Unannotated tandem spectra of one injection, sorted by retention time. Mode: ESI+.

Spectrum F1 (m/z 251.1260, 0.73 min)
Ion m/z;I %
72.0802;4.4
79.0551;4.3
84.0804;6.7
123.0789;4.8
125.0711;16.3
133.0975;4.5
151.0511;7.3
153.0654;4.2
157.1039;4.3
167.1181;52.3
177.1030;4.4
179.0581;8.2
193.0763;7.9
193.0957;8.1
195.1130;100.0
206.1177;4.0
212.1389;6.4

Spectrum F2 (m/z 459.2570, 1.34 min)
Ion m/z;I %
112.0752;34.0
140.0835;6.0
141.0807;3.9
157.1032;7.0
195.1102;8.8
197.0917;20.6
216.1587;4.9
225.0861;12.5
226.0867;4.5
241.1199;9.0
242.1168;4.0
265.1328;15.7
266.1351;8.1
267.1355;5.9
283.1086;4.5
283.1445;9.9
287.1272;6.4
311.1370;11.7
328.1633;4.1
346.1746;42.4
356.1826;6.3
424.2166;15.9
425.2238;6.1
459.2547;100.0

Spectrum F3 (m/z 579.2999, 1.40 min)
Ion m/z;I %
87.0796;4.8
112.0777;4.0
140.0822;7.3
199.1170;5.4
225.0863;8.5
232.1191;4.1
267.1187;8.9
283.1362;5.5
346.1711;12.8
347.1786;8.4
356.1828;9.6
417.2451;4.9
459.2564;100.0
460.2611;16.3
543.2687;4.3
577.2829;9.9
579.2994;27.8

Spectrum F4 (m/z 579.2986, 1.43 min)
Ion m/z;I %
225.0865;5.9
267.1134;5.4
337.1041;5.9
338.1690;6.2
346.1710;11.6
356.1794;11.6
400.2113;5.1
417.2457;5.0
424.2206;6.2
459.2575;100.0
460.2624;15.9
577.2787;13.8
579.2988;24.1

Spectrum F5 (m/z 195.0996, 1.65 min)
Ion m/z;I %
77.0399;7.0
105.0693;5.4
107.0492;34.0
108.0527;9.2
115.0546;77.1
116.0612;100.0
119.0726;17.2
125.0140;9.4
133.0646;5.3
135.0436;48.2
135.0768;7.3
141.0736;5.4
143.0739;16.7
144.0567;47.8
149.0137;8.4
151.0320;67.8
154.0420;6.8
179.0234;6.4

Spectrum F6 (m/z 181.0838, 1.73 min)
Ion m/z;I %
97.9684;4.1
115.0541;53.5
116.0614;46.0
117.0664;8.6
123.0801;14.2
126.0455;4.3
143.0729;5.0
144.0577;100.0
145.0610;19.8
171.0547;4.7

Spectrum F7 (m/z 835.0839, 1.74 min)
Ion m/z;I %
151.0305;15.4
153.0280;4.4
179.0254;8.6
196.0538;16.5
197.0368;29.8
198.0458;8.7
199.0321;7.3
214.0629;97.6
215.0664;10.3
216.0606;29.6
622.0279;100.0
623.0308;18.1

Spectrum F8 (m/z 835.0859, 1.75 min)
Ion m/z;I %
151.0316;14.6
153.0278;4.8
179.0264;8.2
196.0526;14.2
197.0365;27.6
198.0482;6.2
199.0331;7.3
214.0632;90.7
215.0676;12.5
216.0605;31.1
217.0636;5.7
622.0290;100.0
623.0320;10.9

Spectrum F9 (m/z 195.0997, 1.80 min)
Ion m/z;I %
91.0558;6.7
107.0496;23.4
115.0547;52.9
116.0623;100.0
118.0665;4.8
119.0729;6.9
125.0161;13.2
135.0444;24.8
137.0155;5.5
143.0730;11.0
144.0571;39.0
151.0308;42.8
178.0472;4.3

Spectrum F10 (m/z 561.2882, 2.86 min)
Ion m/z;I %
137.0667;2.5
197.0920;50.3
198.0933;6.5
207.0765;7.5
214.1089;2.5
216.1213;2.5
225.0873;55.8
226.0893;4.5
228.0962;2.5
239.1090;5.0
241.1205;3.5
243.1000;6.1
256.1292;2.8
267.1130;2.8
310.1795;4.3
311.1804;2.3
334.9269;2.3
338.1706;14.7
356.1806;38.6
357.1857;5.9
358.1874;4.2
367.1615;2.8
384.1894;2.3
389.1868;2.6
398.2035;5.0
429.2380;2.3
430.1993;5.1
448.2079;10.0
449.2096;3.0
471.2577;5.9
484.2234;2.7
526.2594;3.7
543.2803;9.3
544.2728;8.9
561.2873;100.0

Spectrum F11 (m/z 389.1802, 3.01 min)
Ion m/z;I %
70.0670;2.0
84.0818;2.6
136.0768;5.7
139.0740;2.1
147.1125;2.1
157.0974;15.2
169.0899;2.0
185.0958;3.3
188.0735;2.4
203.1366;2.0
331.1490;2.4
389.1771;100.0

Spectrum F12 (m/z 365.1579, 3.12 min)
Ion m/z;I %
110.0724;4.6
123.0819;6.0
137.0609;4.5
182.0795;6.2
193.0985;4.1
303.1420;4.2
305.1581;44.3
306.1620;4.8
347.1696;7.0
363.1626;100.0
365.1534;15.0

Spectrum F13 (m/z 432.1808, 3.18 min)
Ion m/z;I %
111.0765;15.0
125.1063;14.8
128.1062;16.5
130.0950;15.6
132.1042;14.6
135.0475;17.4
137.0598;15.9
140.0706;21.3
158.0806;100.0
185.0907;33.8
191.1116;14.5
210.0297;14.3
211.1398;18.8
215.0989;18.6
220.1310;23.3
228.0989;13.9
241.0998;46.7
263.0592;14.3
263.1396;15.4
271.1113;17.0
273.0786;16.3
288.1292;25.5
289.1207;27.0
307.1272;15.2

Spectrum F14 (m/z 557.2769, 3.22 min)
Ion m/z;I %
84.0801;2.0
109.0677;2.1
139.0855;2.9
178.1213;3.2
203.0860;3.0
211.0921;2.2
213.1227;12.0
215.0706;2.3
221.0231;2.1
240.0889;3.2
249.0325;1.9
252.1742;2.2
267.1165;2.3
271.1051;3.0
281.1306;3.5
283.1501;4.5
295.1132;3.7
295.1513;4.5
305.1015;2.2
342.1626;4.8
353.1470;3.2
384.1537;2.5
396.1458;2.1
557.2783;100.0

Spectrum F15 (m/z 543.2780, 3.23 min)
Ion m/z;I %
110.0713;8.0
116.0709;8.9
136.0754;7.0
179.0795;7.1
197.0977;11.2
213.1233;13.6
223.0935;6.9
224.1050;7.2
265.1327;6.7
281.1379;11.7
282.1365;7.4
283.1123;8.2
283.1532;28.9
285.1063;9.2
295.1136;11.1
297.1356;7.7
301.1521;7.2
307.0965;7.6
312.1131;8.4
313.1087;6.8
323.1415;12.3
342.2137;11.5
353.1394;11.0
356.1721;9.9
377.1457;12.3
395.1596;14.3
401.2242;7.2
430.1937;18.4
484.2297;9.6
491.2338;7.3
525.2734;10.6
526.2604;6.9
527.2467;11.1
540.2825;9.8
541.2622;13.4
543.2795;100.0

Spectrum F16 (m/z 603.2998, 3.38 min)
Ion m/z;I %
120.0826;3.4
136.0779;3.4
140.0824;4.5
177.0559;3.4
181.0894;3.0
183.0751;5.4
197.0938;8.9
213.1233;6.2
225.0883;13.1
237.0900;3.4
243.0949;4.7
249.1113;10.8
280.1334;5.2
282.1588;3.0
295.1188;3.1
300.1337;5.0
338.1703;4.9
345.1006;3.0
345.1433;3.4
354.1711;3.1
356.1847;14.6
357.1877;4.4
359.0916;3.1
360.1528;3.1
401.1480;3.2
404.2066;3.8
472.2050;4.2
477.2481;3.7
490.2138;6.1
492.2321;3.5
544.2570;4.8
545.2469;3.3
568.2697;7.8
585.2903;16.2
601.3033;24.6
603.2988;100.0

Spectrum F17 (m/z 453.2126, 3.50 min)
Ion m/z;I %
120.0827;5.5
267.1212;4.1
393.2129;19.3
394.2175;5.5
451.2171;100.0
453.2133;50.0

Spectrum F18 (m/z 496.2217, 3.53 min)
Ion m/z;I %
110.0724;4.1
251.1262;4.7
267.1584;4.2
272.1228;5.4
273.1245;6.2
353.1628;100.0
354.1649;25.4
381.1584;4.5
479.2477;14.2

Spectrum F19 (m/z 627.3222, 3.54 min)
Ion m/z;I %
155.0725;0.5
180.1045;0.7
209.0803;0.7
213.1268;0.7
219.0781;0.6
244.1316;0.7
267.1166;0.5
281.1081;0.6
311.1472;0.5
321.1257;0.5
341.1562;0.6
542.0129;0.9
623.0362;0.5
624.0352;12.2
625.0417;1.8
625.2969;0.7
627.3220;100.0

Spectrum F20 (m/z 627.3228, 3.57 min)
Ion m/z;I %
155.0685;0.6
199.0979;0.6
213.1269;0.6
279.1187;0.8
283.1163;0.6
283.1590;0.6
298.1508;0.7
325.1703;0.6
365.1271;0.7
479.9911;0.6
542.0207;0.8
560.0260;0.9
624.0385;13.9
624.3047;0.6
625.0347;2.4
625.2715;0.9
625.3463;0.7
627.3224;100.0

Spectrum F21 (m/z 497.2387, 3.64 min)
Ion m/z;I %
353.1633;18.2
437.2377;20.2
495.2436;100.0
497.2402;18.7

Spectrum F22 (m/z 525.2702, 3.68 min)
Ion m/z;I %
95.0624;2.3
124.0778;2.4
126.0563;5.1
164.0702;4.4
178.0887;2.4
180.1013;3.0
182.0813;2.6
196.1084;4.0
206.0824;4.3
213.1248;3.7
220.1101;9.0
223.1116;5.9
243.1437;3.0
265.1324;3.6
266.1152;3.2
303.1514;3.8
306.1465;16.0
307.1348;6.9
308.1400;2.4
331.1389;2.4
335.1237;3.1
349.1542;22.4
350.1539;5.1
352.1540;3.1
353.1344;5.9
377.1490;10.7
394.1774;2.9
402.2038;4.5
412.1856;46.4
413.1891;9.7
444.2252;5.7
462.2346;6.0
466.2166;2.5
522.2643;7.3
523.2616;3.6
525.2702;100.0

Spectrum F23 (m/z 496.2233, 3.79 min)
Ion m/z;I %
180.1036;5.5
267.1628;4.2
272.1198;4.4
273.1261;7.1
353.1635;100.0
354.1670;27.5
381.1640;5.3

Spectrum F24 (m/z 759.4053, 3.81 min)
Ion m/z;I %
759.4055;100.0

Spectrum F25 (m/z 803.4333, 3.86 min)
Ion m/z;I %
133.0876;0.5
803.4329;100.0

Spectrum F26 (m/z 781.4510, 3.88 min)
Ion m/z;I %
83.0492;4.8
87.0456;4.5
89.0612;51.2
95.0500;10.7
111.0460;15.5
131.0714;7.1
133.0875;100.0
134.0911;11.1
137.0613;15.6
155.0725;33.7
156.0759;5.0
157.0868;11.2
173.0835;4.5
175.0974;6.8
177.1142;37.5
181.0894;4.9
195.1253;8.3
199.0986;46.4
200.0995;4.3
201.1184;6.0
221.1396;5.4
239.1507;7.2
243.1254;51.4
244.1278;6.4
245.1372;4.8
269.1405;11.2
283.1759;4.4
287.1514;42.7
288.1532;10.7
331.1788;22.5
375.2040;10.0
781.4477;13.8

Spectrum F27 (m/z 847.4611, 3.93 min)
Ion m/z;I %
133.0874;1.0
243.1257;0.5
827.4852;0.7
847.4609;100.0

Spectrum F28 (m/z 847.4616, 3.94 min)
Ion m/z;I %
133.0880;1.1
243.1270;0.6
847.4615;100.0

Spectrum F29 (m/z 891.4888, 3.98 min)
Ion m/z;I %
89.0615;0.7
133.0881;1.1
177.1149;0.6
182.0834;0.6
871.5154;0.6
891.4890;100.0

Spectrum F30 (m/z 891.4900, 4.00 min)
Ion m/z;I %
89.0614;0.6
133.0874;1.4
287.1534;0.6
871.5098;0.6
891.4899;100.0

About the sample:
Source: Homo sapiens
MS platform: maXis
Material: feces (swab extract)
Method: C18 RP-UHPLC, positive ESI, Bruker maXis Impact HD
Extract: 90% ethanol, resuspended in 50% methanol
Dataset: feeding study
Repository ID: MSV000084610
